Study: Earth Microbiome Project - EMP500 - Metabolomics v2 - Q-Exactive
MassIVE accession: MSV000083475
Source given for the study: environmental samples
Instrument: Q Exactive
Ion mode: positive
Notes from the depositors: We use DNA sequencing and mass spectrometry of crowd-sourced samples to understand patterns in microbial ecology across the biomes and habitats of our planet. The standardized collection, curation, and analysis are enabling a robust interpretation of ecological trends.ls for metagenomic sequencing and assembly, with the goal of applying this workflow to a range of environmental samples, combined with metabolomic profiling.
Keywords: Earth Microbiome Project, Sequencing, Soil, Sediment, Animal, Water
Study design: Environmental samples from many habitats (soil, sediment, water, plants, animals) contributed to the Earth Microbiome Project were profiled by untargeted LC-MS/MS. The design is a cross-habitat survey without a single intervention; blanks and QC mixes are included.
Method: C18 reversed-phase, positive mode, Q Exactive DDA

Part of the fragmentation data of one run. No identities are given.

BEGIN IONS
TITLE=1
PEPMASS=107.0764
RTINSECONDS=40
54.0424 2
55.0457 1
78.0421 1
78.9972 1
79.0543 2
80.0577 10
81.0611 13
96.0523 4
97.0076 5
97.0558 5
105.0609 18
107.0765 100
END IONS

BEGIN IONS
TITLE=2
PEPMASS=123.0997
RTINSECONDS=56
55.9348 2
67.0547 2
72.9374 21
81.0697 3
90.9476 11
100.0243 3
105.0700 4
106.0732 100
108.9579 3
END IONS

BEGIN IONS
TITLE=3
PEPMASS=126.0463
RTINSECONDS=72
56.9651 9
84.0806 2
84.9597 100
102.9479 2
102.9702 21
109.0759 3
120.9806 11
126.0461 8
END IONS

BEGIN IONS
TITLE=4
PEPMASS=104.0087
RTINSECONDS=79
58.0656 69
60.0812 3
60.9869 4
78.9972 16
97.0076 100
99.0031 5
END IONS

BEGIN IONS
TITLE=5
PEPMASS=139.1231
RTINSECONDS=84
56.9427 3
56.9651 6
72.9373 6
74.0967 10
79.1022 3
80.9453 9
98.9554 3
113.9637 11
115.9704 16
116.9659 73
131.9744 4
139.1228 100
END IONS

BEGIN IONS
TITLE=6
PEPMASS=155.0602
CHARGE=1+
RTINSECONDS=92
56.9651 3
72.9373 54
90.9476 30
108.9584 7
113.9636 100
127.9799 3
128.0455 3
131.9741 60
145.0645 15
155.0599 9
END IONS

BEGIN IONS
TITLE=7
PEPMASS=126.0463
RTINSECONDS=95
56.9652 10
84.9597 100
102.9482 3
102.9702 24
108.0113 17
109.0761 3
120.9807 13
END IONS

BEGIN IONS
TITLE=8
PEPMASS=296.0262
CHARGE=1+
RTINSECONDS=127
69.9690 8
70.0655 10
84.0807 13
86.0964 15
114.8555 8
136.0756 22
140.1869 8
177.0218 26
226.2495 9
251.2119 30
278.0155 12
296.0258 100
END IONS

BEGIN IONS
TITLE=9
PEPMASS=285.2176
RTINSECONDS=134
70.0654 9
84.0810 19
110.0707 7
125.0710 7
126.9995 6
129.1021 17
142.8745 6
167.1183 7
211.1459 7
285.2174 100
END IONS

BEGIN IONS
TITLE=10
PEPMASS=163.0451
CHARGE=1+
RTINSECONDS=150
68.0402 3
80.9453 4
139.9821 17
148.0214 95
163.0451 100
END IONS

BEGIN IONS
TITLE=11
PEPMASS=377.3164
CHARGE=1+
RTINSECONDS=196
69.0701 5
86.0965 100
274.2164 8
292.2269 80
377.3160 48
END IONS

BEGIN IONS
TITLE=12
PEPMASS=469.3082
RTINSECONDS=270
71.0856 2
73.8759 2
84.0806 3
86.0963 4
90.0371 3
130.1221 3
144.0805 29
150.8567 2
155.0813 3
173.0379 5
214.9253 2
274.2162 16
307.2455 2
326.2320 3
343.3093 4
344.2944 100
345.2945 4
469.3071 85
END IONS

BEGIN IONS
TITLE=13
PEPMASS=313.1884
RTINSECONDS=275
55.0549 6
67.0545 7
69.0702 9
71.0858 5
84.0808 11
86.0962 10
105.0699 17
144.0806 6
148.1112 7
160.0751 9
192.0844 15
295.2173 9
313.1884 100
END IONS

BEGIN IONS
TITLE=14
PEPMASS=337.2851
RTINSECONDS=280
84.0810 1
86.0965 2
105.0698 1
176.1436 3
188.0705 2
193.1339 2
195.1078 2
205.0962 1
209.1237 2
249.1958 4
263.2111 1
267.2059 6
281.2224 3
292.2086 5
320.2041 52
337.2853 100
END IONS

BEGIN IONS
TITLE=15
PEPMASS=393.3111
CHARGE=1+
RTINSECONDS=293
72.0810 2
80.8900 2
81.0702 4
84.0808 8
86.0964 8
100.1116 2
105.0700 9
119.0857 2
129.1023 3
144.0812 4
149.8772 2
151.1227 5
153.1382 3
156.1748 5
170.1902 5
183.1777 2
223.2164 6
272.1664 5
295.2367 3
297.1945 3
358.2757 5
370.3769 3
375.3011 30
376.2852 5
393.3062 100
END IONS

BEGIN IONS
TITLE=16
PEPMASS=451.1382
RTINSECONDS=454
71.0858 3
81.0701 3
92.9743 3
95.0855 4
99.0805 2
103.9844 3
107.0103 5
110.9307 8
116.9919 2
301.2148 3
317.2094 7
327.0993 2
337.1752 14
339.1905 85
363.1972 3
369.1467 19
370.1556 4
371.1641 5
385.1781 51
387.1972 2
391.2814 19
392.2854 12
403.1347 100
404.1439 3
433.3277 2
451.1380 47
END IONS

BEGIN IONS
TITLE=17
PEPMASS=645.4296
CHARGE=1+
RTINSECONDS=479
67.0549 3
88.8797 3
123.9551 3
135.9421 3
138.9656 3
195.0997 4
225.1080 4
267.1195 8
305.2078 7
347.1653 7
349.1824 12
365.1759 100
367.2079 11
645.4255 35
END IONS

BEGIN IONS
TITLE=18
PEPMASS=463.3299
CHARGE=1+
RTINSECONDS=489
56.0079 4
81.0699 9
88.1124 6
95.0856 10
122.1528 5
125.0959 4
130.0652 6
308.8599 5
319.2236 5
345.1512 5
362.3051 6
445.3802 6
463.3307 100
END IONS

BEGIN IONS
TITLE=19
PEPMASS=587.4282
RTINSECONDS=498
74.0653 5
95.0853 8
97.1010 9
102.0080 6
125.0962 6
175.0866 14
275.7368 6
335.2191 15
347.8080 6
422.0894 7
587.4277 100
END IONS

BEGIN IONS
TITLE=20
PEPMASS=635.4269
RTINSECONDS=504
62.9821 8
70.0895 5
83.0025 4
195.0999 13
269.1133 7
317.2088 8
319.2246 6
323.2550 11
335.2200 26
339.1905 13
353.2298 100
357.2025 23
544.0203 5
END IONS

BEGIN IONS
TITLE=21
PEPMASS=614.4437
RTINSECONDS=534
73.0332 3
195.0990 7
196.1026 3
235.1304 6
317.2087 7
333.2032 5
334.2381 6
335.2193 100
336.2224 67
569.6151 3
END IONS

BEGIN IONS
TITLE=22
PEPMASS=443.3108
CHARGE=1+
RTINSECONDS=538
53.9652 5
58.0783 5
85.9076 6
159.0915 8
160.0751 9
161.0549 63
327.2269 100
411.9228 7
418.7135 7
443.3091 60
END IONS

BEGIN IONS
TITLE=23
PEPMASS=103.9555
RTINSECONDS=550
58.0656 22
60.0812 5
62.9295 100
END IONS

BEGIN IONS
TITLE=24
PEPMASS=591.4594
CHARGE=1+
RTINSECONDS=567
89.1234 5
150.0566 4
195.1006 19
235.1310 44
335.2193 100
346.0128 4
591.4590 59
END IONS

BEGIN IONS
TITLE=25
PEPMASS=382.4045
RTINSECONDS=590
75.9709 5
81.0699 7
92.8628 5
95.0855 11
109.1009 5
121.1016 8
151.1486 5
247.2422 14
264.2487 5
271.8663 6
312.3253 11
326.3421 9
382.4044 100
END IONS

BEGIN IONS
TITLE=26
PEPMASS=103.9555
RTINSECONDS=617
58.0655 8
62.9294 100
80.0266 4
END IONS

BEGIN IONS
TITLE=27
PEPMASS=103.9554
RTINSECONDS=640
58.0656 8
62.9294 100
90.8716 6
END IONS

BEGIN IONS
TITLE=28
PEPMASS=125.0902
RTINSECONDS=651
125.0599 12
125.0701 8
125.0832 13
125.0905 100
END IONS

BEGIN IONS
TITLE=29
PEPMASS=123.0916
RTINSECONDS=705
64.9277 1
72.9375 2
82.0653 1
83.0605 1
90.9476 1
123.0916 100
END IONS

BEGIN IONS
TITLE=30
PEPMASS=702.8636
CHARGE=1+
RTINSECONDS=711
90.9767 60
127.8798 2
158.9642 49
226.9516 100
262.7655 2
294.9395 4
362.9274 11
596.8593 3
END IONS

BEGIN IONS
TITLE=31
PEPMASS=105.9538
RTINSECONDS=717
60.9869 6
64.9277 68
78.9972 15
97.0076 100
99.0032 9
END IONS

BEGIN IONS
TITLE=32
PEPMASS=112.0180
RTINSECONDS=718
70.9421 100
71.9405 7
79.9967 2
88.0043 11
88.9524 58
89.0020 92
97.0096 5
98.0073 47
106.9629 15
END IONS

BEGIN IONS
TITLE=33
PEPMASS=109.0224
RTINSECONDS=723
51.9405 2
67.9352 100
68.9353 3
68.9430 7
72.9374 15
77.0012 7
77.9989 8
85.9455 5
86.0064 62
87.0041 86
90.9477 12
95.0117 6
96.0092 8
103.9559 3
END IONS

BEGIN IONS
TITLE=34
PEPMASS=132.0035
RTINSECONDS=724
62.9295 41
72.9374 100
73.0287 5
78.9969 2
80.9927 3
88.0043 27
89.0020 13
90.9033 39
90.9477 56
97.0091 20
98.0072 9
99.0033 48
100.0243 3
103.9555 3
104.0085 3
108.9139 4
108.9582 13
113.9637 64
115.9641 7
117.9597 2
121.9661 34
122.0192 93
126.9243 3
END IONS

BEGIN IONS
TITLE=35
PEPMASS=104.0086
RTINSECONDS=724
58.0656 5
60.9869 6
62.9294 30
78.9972 17
97.0076 100
99.0032 6
END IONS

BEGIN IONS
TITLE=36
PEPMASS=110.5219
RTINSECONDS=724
72.9374 6
77.9989 14
87.0041 100
88.0041 9
90.9476 5
96.0093 7
97.0095 4
108.9582 2
END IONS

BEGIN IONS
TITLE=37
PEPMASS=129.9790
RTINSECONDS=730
70.9421 6
71.9296 2
77.9990 9
78.9972 3
84.0808 2
86.0063 4
87.0041 100
88.9526 15
96.0093 10
97.0076 22
106.9633 5
107.9505 3
111.9681 6
113.9637 29
118.9673 2
120.0235 5
125.9612 4
129.9788 4
END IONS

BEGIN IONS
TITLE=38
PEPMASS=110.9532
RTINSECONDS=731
51.9404 6
67.9352 9
68.9430 3
69.9338 21
69.9430 4
70.9420 13
72.9374 5
77.9989 6
87.0041 59
88.0042 100
88.9525 7
90.9477 4
96.0093 7
97.0095 60
99.0131 4
106.0145 2
108.9583 2
END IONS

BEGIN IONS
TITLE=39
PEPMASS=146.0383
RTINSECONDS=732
55.9348 5
62.9294 8
64.9276 12
72.9376 5
78.9972 6
86.0959 4
97.0078 18
102.9892 9
105.9536 6
118.9673 14
119.9757 4
121.9660 24
122.0192 100
122.9693 17
123.0166 8
123.0231 62
123.9644 73
124.0151 38
142.0254 9
END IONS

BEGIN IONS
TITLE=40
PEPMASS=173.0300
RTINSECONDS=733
57.0417 3
58.0825 3
90.9029 7
99.0032 8
122.0192 55
131.9303 6
131.9742 8
132.0030 14
149.9403 15
149.9852 5
150.0142 100
167.9526 3
END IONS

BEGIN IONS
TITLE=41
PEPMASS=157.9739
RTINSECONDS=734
78.9972 8
97.0076 41
102.0913 2
106.9920 40
111.9686 2
115.9638 2
125.0025 100
130.0083 3
134.9725 3
146.9609 3
148.0184 4
END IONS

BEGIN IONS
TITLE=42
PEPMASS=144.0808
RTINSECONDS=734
62.9294 6
84.9598 33
97.0076 8
102.9703 8
103.9556 3
104.0084 3
116.9720 4
120.9651 4
120.9808 5
121.9661 40
122.0192 100
144.0808 10
END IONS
